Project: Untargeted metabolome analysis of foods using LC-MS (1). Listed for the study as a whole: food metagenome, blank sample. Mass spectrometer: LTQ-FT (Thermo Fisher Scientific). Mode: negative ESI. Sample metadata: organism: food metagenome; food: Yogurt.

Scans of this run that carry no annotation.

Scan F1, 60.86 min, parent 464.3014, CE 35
**intense** 402.4028, 419.0643, 420.6720, 421.4783, 428.9536, 446.5460, 447.5186
**moderate** 326.9460, 377.8090, 400.4436

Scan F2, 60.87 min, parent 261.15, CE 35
**intense** 243.1741
**faint** 245.2728

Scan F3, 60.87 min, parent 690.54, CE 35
**intense** 643.3425, 672.4268, 673.4892
**moderate** 317.1742, 359.8434, 377.2404, 553.4692, 614.9565, 644.5988, 654.2433

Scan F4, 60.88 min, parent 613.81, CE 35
**intense** 567.7167, 595.9430
**moderate** 229.2435, 501.2241, 517.6174, 518.3736, 537.5763, 554.7291, 586.2757, 596.7701

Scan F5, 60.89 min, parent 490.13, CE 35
**intense** 454.1201
**moderate** 443.8897, 445.8573, 472.4371
**faint** 375.3236, 421.8521, 452.3822

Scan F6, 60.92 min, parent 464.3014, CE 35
**intense** 402.4832, 403.4876, 421.2459, 447.2550
**moderate** 400.4386, 419.0090, 421.9698, 429.0887, 446.4678
**faint** 335.0005

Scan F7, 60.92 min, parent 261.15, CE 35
**intense** 243.1459

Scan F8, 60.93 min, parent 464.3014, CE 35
**intense** 377.8730, 378.8866, 403.4666, 404.4835, 420.0369, 430.1824, 449.4193
**moderate** 386.2224, 389.9089, 402.4149

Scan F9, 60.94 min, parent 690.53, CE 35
**intense** 325.0956, 360.0997, 434.2422, 540.0034, 606.6082, 630.0010, 633.3983, 663.0463, 670.3127, 672.9603

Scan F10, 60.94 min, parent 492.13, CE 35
**intense** 455.2472, 456.2059
**moderate** 318.2921, 397.4041, 413.2391, 429.2779, 434.3756, 445.3367, 446.3605, 454.3017

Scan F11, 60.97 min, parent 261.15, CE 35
**intense** 243.1525

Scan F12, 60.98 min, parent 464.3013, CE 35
**intense** 404.4359, 428.1287, 429.9706, 448.2714
**moderate** 376.8430, 377.9312, 402.3786, 419.8686, 449.2611, 451.4004

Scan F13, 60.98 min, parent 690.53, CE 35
**intense** 457.1803, 490.0585, 594.6735, 627.2933, 645.3160, 652.1434, 654.5502, 655.4485, 673.2133, 682.3796

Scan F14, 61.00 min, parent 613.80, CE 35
**intense** 417.4136, 448.2250, 476.9078, 539.3159, 545.2781, 567.1777, 568.1578, 568.7906, 595.3943, 598.0453

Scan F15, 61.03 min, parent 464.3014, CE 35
**intense** 370.2132, 402.4147, 403.3733, 404.4874, 419.9875, 428.3116, 430.2040, 448.2041, 449.2592
**moderate** 387.4341

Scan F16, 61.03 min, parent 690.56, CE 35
**intense** 456.9541, 589.1620, 600.4579, 616.7977, 632.7286, 644.2283, 646.9072, 671.8784, 672.9997
**moderate** 461.3561

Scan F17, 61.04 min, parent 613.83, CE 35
**intense** 455.3327, 517.5200, 518.2785, 567.1303, 569.1929, 569.8923, 578.1919, 596.1285
**moderate** 325.1262, 499.9717

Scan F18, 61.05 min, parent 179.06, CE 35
**intense** 116.9546, 130.8732, 134.9943, 142.9307, 149.0361, 150.8829, 160.9965, 164.1056
**moderate** 112.8850, 120.9794

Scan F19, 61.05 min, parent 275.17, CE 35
**intense** 257.2593
**faint** 259.2711

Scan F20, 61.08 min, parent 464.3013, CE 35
**intense** 402.3702
**moderate** 400.4145, 403.4848, 420.4703, 428.2187, 446.4765

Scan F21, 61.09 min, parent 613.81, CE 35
**intense** 424.9193, 520.8109, 542.2791, 555.2391, 568.0938, 569.5855, 577.6234, 583.9731, 595.3848, 596.4916

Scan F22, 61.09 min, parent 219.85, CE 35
**intense** 173.0183, 201.9233
**moderate** 175.1035, 176.1801, 188.1622, 201.2346, 202.7985, 204.9904
**faint** 165.0832, 187.0820

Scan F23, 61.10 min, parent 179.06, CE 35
**intense** 88.9422, 100.9675, 130.9170, 134.9205, 142.9469, 151.0604, 161.0239
**moderate** 121.0258, 149.1839, 164.1715

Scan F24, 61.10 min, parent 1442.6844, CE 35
**intense** 640.5657, 1151.5491, 1316.2144, 1364.4990, 1382.4971
**moderate** 654.3091, 759.5327, 825.0809, 1274.7671, 1409.0187

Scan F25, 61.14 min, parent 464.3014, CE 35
**intense** 402.3261, 446.2661
**moderate** 384.3829, 403.3965, 420.4504, 428.2065
**faint** 398.6735, 426.1270

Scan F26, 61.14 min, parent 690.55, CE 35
**intense** 434.4286, 515.6784, 520.2209, 586.7795, 601.7009, 635.1766, 644.0786, 658.8116, 670.0884, 673.4669

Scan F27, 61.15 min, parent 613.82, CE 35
**intense** 179.7955, 356.0833, 486.3029, 517.1863, 541.9504, 557.0952, 569.3303, 576.7646, 578.2499, 581.4136

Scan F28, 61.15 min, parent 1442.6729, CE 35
**intense** 640.4805, 757.3487, 1151.5430, 1244.2603
**moderate** 510.3975, 1134.8525, 1204.5820, 1364.6227, 1398.1421, 1424.4139

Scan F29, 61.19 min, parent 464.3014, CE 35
**intense** 402.3764, 428.1501, 446.2749
**moderate** 384.4680, 400.4501, 403.4013, 410.0377, 420.4104, 426.2238, 447.4427

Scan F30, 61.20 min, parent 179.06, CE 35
**intense** 135.1138, 142.8968, 149.0731, 150.9977, 161.0119
**moderate** 86.8811, 93.0111, 110.8528, 136.1078

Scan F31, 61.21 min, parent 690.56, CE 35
**intense** 484.1633, 556.4501, 580.8019, 594.4304, 600.2932, 608.6400, 643.9815, 672.0709, 672.8391, 675.1358

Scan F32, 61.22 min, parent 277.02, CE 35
**intense** 197.0998, 258.1594
**moderate** 233.1166, 259.1166
**faint** 235.2906

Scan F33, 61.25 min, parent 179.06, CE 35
**intense** 106.8474, 118.9769, 130.9799, 134.9301, 137.1287, 142.9643, 148.8558, 150.0253, 150.9135, 160.9737

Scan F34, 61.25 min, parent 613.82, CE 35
**intense** 486.9613, 509.4350, 545.6961, 568.0579, 569.4847, 576.9370, 581.5090, 595.2845, 596.0382, 604.4811

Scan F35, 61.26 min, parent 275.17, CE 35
**intense** 257.2357
**faint** 259.1896

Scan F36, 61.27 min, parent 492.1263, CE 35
**intense** 445.6668, 454.2695, 455.3275, 456.2225
**moderate** 408.1733, 446.5264, 448.2874, 457.3023, 473.2146, 474.0049

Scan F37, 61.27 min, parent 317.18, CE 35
**intense** 299.1888
**moderate** 281.1044, 283.3197, 301.1928
**faint** 273.0275

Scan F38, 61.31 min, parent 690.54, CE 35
**intense** 622.1732, 643.6978, 672.3026
**moderate** 421.0975, 582.7881, 594.0107, 604.0870, 646.0421, 654.3362, 673.1964

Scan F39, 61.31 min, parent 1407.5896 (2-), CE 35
**intense** 796.4523, 1096.6072, 1197.5342, 1225.2355, 1275.6794, 1306.0938, 1326.5952, 1376.9232, 1385.9489, 1814.5785

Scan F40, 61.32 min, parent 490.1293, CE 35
**intense** 454.3041
**moderate** 401.7240, 443.2515, 444.4491, 452.3332, 453.6869, 472.1950
**faint** 330.7988, 445.1463, 473.1045

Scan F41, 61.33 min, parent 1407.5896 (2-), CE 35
**intense** 1197.6855, 1198.5715, 1306.2009, 1326.9246
**moderate** 760.5349, 1096.5610, 1225.4495, 1276.2406, 1377.7058, 1386.6080

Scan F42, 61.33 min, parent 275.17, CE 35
**intense** 257.1505

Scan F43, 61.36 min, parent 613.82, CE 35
**intense** 495.1133, 517.3877, 533.4036, 566.6874, 567.9162, 575.5944, 577.5063, 595.3895
**moderate** 512.8062, 553.1163

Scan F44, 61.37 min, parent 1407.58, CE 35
**intense** 1197.6797, 1305.9915
**moderate** 599.4338, 760.5538, 906.9781, 970.7820, 1194.6421, 1348.4613, 1377.0717, 1386.2198

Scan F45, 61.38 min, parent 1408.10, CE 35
**intense** 599.5009, 1197.7434, 1306.2853, 1326.8240, 1346.3082, 1377.0330, 1385.9974
**moderate** 1225.2048, 1275.9854, 1386.6378

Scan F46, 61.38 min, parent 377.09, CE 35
**intense** 161.0281, 178.9764, 297.2091, 315.0999, 317.1891, 331.3697, 333.3537, 341.0822, 358.4203, 359.3351

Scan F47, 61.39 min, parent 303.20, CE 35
**intense** 285.2661
**faint** 275.0687

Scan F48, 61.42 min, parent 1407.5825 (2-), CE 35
**intense** 1197.6453, 1377.3813, 1386.0670
**moderate** 1167.2961, 1225.3284, 1275.7212, 1306.5088, 1326.6316, 1327.3077, 1914.5710

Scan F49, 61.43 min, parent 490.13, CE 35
**intense** 454.1810
**moderate** 401.9311, 443.7903
**faint** 473.1839

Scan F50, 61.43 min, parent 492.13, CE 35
**intense** 454.2233, 456.2802
**moderate** 445.3518, 446.5006, 454.9055, 473.7853
**faint** 369.4272, 447.4517, 448.4303, 474.5432

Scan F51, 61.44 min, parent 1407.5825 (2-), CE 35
**intense** 599.4061, 1197.6300, 1306.1165, 1326.4573, 1377.0999, 1386.1213, 1814.6545, 1913.8431
**moderate** 1692.6448, 1710.5967

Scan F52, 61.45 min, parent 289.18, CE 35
**intense** 271.2442
**faint** 243.0232

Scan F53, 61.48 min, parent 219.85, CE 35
**intense** 172.8979, 201.0940, 201.8016
**moderate** 162.0155, 174.2038, 175.9171, 202.7915, 204.0764, 205.0237
**faint** 184.1050

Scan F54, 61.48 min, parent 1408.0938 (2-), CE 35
**intense** 599.4612, 760.7184, 1167.2485, 1197.4878, 1225.0044, 1306.5477, 1346.1569, 1377.2148, 1386.1648, 1914.7936

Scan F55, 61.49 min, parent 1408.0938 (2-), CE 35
**intense** 760.3885, 1197.8147, 1225.3444, 1226.1111, 1306.4009, 1326.8130, 1327.7405, 1377.1846, 1377.9167
**moderate** 1386.5164

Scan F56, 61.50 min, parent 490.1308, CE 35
**intense** 454.2273
**moderate** 443.5126, 445.9657, 471.7641
**faint** 428.9511, 467.8490, 472.8915

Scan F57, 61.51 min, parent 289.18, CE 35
**intense** 271.1746
**faint** 245.0415, 273.1342

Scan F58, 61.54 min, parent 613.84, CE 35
**intense** 437.2587, 507.1215, 518.1662, 527.3233, 533.6603, 540.2095, 567.0057, 576.1789, 595.0557, 595.7030

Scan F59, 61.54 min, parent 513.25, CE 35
**intense** 351.3088, 495.1751
**moderate** 241.0242, 393.3442, 441.0057, 445.1079, 467.0128, 476.4589, 477.0629, 478.1305

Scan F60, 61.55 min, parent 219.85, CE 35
**intense** 172.9209
**moderate** 157.9147, 170.9325, 177.1302, 215.1242
**faint** 146.9966, 176.0736, 204.8668
